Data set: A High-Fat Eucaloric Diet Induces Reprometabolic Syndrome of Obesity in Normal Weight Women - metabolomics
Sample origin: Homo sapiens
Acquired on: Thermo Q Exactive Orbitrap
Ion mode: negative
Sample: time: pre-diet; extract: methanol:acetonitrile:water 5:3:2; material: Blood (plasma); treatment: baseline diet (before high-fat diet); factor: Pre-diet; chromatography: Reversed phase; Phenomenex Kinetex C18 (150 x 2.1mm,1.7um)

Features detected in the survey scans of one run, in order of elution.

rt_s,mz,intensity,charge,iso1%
228,387.115,1.7e5,-,-
228,180.972,1.6e5,-,-
228,443.920,1.6e5,-,-
228,227.960,1.6e5,-,-
228,461.965,1.4e5,-,-
228,98.938,9.5e4,-,-
228,341.109,9.3e4,-,-
228,102.955,6.6e4,-,-
228,857.675,6.1e4,-,-
228,130.050,4.9e4,-,-
228,115.002,4.9e4,-,-
228,99.007,4.1e4,-,-
228,71.012,3.8e5,-,-
228,588.331,3.2e5,1,33
228,524.279,2.9e5,1,26
228,90.008,2.4e5,-,-
228,478.294,2.2e5,1,24
228,128.958,1.8e5,-,-
228,564.331,1.5e5,1,33
228,145.922,1.3e5,-,-
228,652.384,9.4e4,-,-
228,194.988,8.3e4,-,-
228,141.066,8.2e4,-,-
228,102.018,7.8e4,-,-
228,159.040,7.3e4,-,-
228,262.976,7.1e4,-,-
228,137.023,6.2e4,-,-
228,125.023,5.2e4,-,-
228,476.279,4.9e4,-,-
228,241.145,4.7e4,-,-
228,157.900,4.2e4,-,-
228,401.131,3.8e4,-,-
228,172.997,2.6e5,-,-
228,298.070,1.1e5,-,-
228,122.032,1.0e5,-,-
228,506.325,9.3e4,-,-
228,832.513,8.3e4,1,56
228,638.368,7.4e4,1,48
228,203.082,6.8e4,-,-
228,517.245,6.6e4,-,-
228,708.410,5.5e4,-,-
229,348.001,3.5e5,-,-
229,882.530,2.3e5,1,65
229,794.935,1.6e5,2,88
229,801.942,1.2e5,2,96
229,165.018,1.1e5,-,-
229,306.077,1.1e5,-,-
229,155.990,1.0e5,-,-
229,634.335,1.0e5,-,-
229,528.310,8.8e4,-,-
229,578.347,7.3e4,-,-
229,762.582,7.1e4,-,-
229,368.985,6.5e4,-,-
229,722.426,6.2e4,-,-
229,350.996,3.8e4,-,-
229,500.279,3.5e5,1,29
229,348.998,2.9e5,-,-
229,747.567,2.5e5,1,48
229,816.577,1.9e5,-,-
229,602.347,1.8e5,1,32
229,351.998,9.5e4,-,-
229,638.278,7.9e4,-,-
229,664.348,6.5e4,-,-
229,806.499,5.6e4,-,-
229,720.410,4.8e4,-,-
229,138.970,4.8e4,-,-
229,624.352,4.7e4,-,-
229,880.512,3.8e4,-,-
229,164.071,3.3e4,-,-
229,666.400,8.0e4,-,-
229,156.990,7.8e4,-,-
229,176.894,5.0e4,-,-
229,162.019,3.7e4,-,-
230,272.883,2.2e5,-,-
230,156.944,1.2e5,-,-
230,215.009,1.0e5,-,-
230,142.974,9.1e4,-,-
230,145.032,7.3e4,-,-
230,241.092,6.8e4,-,-
230,183.934,6.8e4,-,-
230,273.883,5.4e4,-,-
230,102.931,5.1e4,-,-
230,131.070,4.5e4,-,-
230,171.138,3.6e4,-,-
230,235.974,3.5e5,-,-
230,116.923,3.5e5,-,-
230,116.923,3.4e5,-,-
230,220.960,3.1e5,-,-
230,177.967,2.2e5,-,-
230,221.958,2.2e5,-,-
230,187.097,2.0e5,-,-
230,236.971,2.0e5,-,-
230,192.911,1.9e5,-,-
230,115.039,1.9e5,-,-
230,299.099,1.8e5,-,-
230,761.582,1.4e5,-,-
230,221.121,1.0e5,-,-
230,344.006,9.8e4,-,-
230,271.941,8.7e4,-,-
230,171.102,7.9e4,-,-
230,143.070,7.8e4,-,-
230,745.551,7.4e4,-,-
230,278.963,6.9e4,-,-
230,157.086,5.6e4,-,-
230,114.055,5.2e4,-,-
230,142.928,5.2e4,-,-
230,622.335,5.2e4,-,-
230,146.024,5.1e4,-,-
230,112.998,4.0e4,-,-
230,325.912,3.5e4,-,-
230,171.498,3.0e4,-,-
230,239.078,3.2e5,-,-
230,119.033,2.7e5,-,-
230,161.913,1.9e5,-,-
230,257.925,1.8e5,-,-
230,222.955,1.2e5,-,-
230,174.933,1.1e5,-,-
230,157.122,9.1e4,-,-
230,198.931,7.2e4,-,-
230,480.310,5.8e4,-,-
230,217.046,5.2e4,-,-
230,113.023,5.2e4,-,-
230,199.850,4.1e4,-,-
230,211.919,4.0e4,-,-
230,93.000,3.8e4,-,-
231,131.081,2.1e5,-,-
231,156.000,8.5e4,-,-
231,88.039,7.3e4,-,-
231,126.066,5.9e4,-,-
231,130.963,4.4e4,-,-
231,117.923,4.4e4,-,-
231,201.113,4.2e4,-,-
231,148.087,3.7e4,-,-
231,281.249,1.6e5,-,-
231,125.054,8.3e4,-,-
231,145.061,7.5e4,-,-
231,142.943,7.4e4,-,-
231,233.867,5.9e4,-,-
231,149.054,5.8e4,-,-
231,131.060,5.3e4,-,-
231,279.233,4.4e4,-,-
231,119.932,3.9e4,-,-
231,151.070,3.7e4,-,-
231,176.057,3.5e4,-,-
231,187.081,3.2e4,-,-
231,389.310,3.3e5,1,21
231,608.320,1.5e5,1,26
231,612.262,1.4e5,1,34
231,201.135,1.1e5,-,-
231,452.279,1.0e5,-,-
231,297.244,6.1e4,-,-
231,256.236,5.9e4,-,-
231,376.297,5.6e4,-,-
231,171.047,5.1e4,-,-
231,316.779,4.9e4,-,-
231,112.936,4.5e4,-,-
232,111.055,1.4e5,-,-
232,103.002,1.3e5,-,-
232,116.941,7.4e4,-,-
232,137.054,5.0e4,-,-
232,125.071,4.9e4,-,-
232,108.038,4.2e4,-,-
232,136.990,4.2e4,-,-
232,96.044,4.2e4,-,-
232,179.093,4.1e4,-,-
232,224.094,4.0e4,-,-
232,84.021,4.0e4,-,-
232,290.894,3.8e4,-,-
232,158.054,3.6e4,-,-
232,215.093,3.1e4,-,-
232,174.863,7.7e4,-,-
232,116.940,6.4e4,-,-
232,116.070,6.3e4,-,-
232,104.034,7.0e4,-,-
233,116.924,3.1e5,-,-
233,219.851,1.0e5,-,-
233,232.869,7.8e4,-,-
233,117.931,6.5e4,-,-
233,175.861,4.5e4,-,-
233,227.201,4.3e4,-,-
233,130.086,8.9e4,-,-
233,202.025,5.6e4,-,-
233,142.050,3.2e4,-,-
233,208.939,9.2e4,-,-
233,203.023,6.3e4,-,-
233,240.982,6.2e4,-,-
233,116.962,5.9e4,-,-
233,170.046,4.0e4,-,-
233,299.045,3.7e4,-,-
233,129.018,3.3e4,-,-
233,194.988,2.9e4,-,-
234,168.042,4.5e4,-,-
234,276.948,4.3e4,-,-
234,218.992,3.5e4,-,-
235,206.944,2.1e5,-,-
235,163.952,1.7e5,-,-
235,228.064,8.1e4,-,-
235,129.003,5.3e4,-,-
235,300.912,4.5e4,-,-
235,98.043,4.0e4,-,-
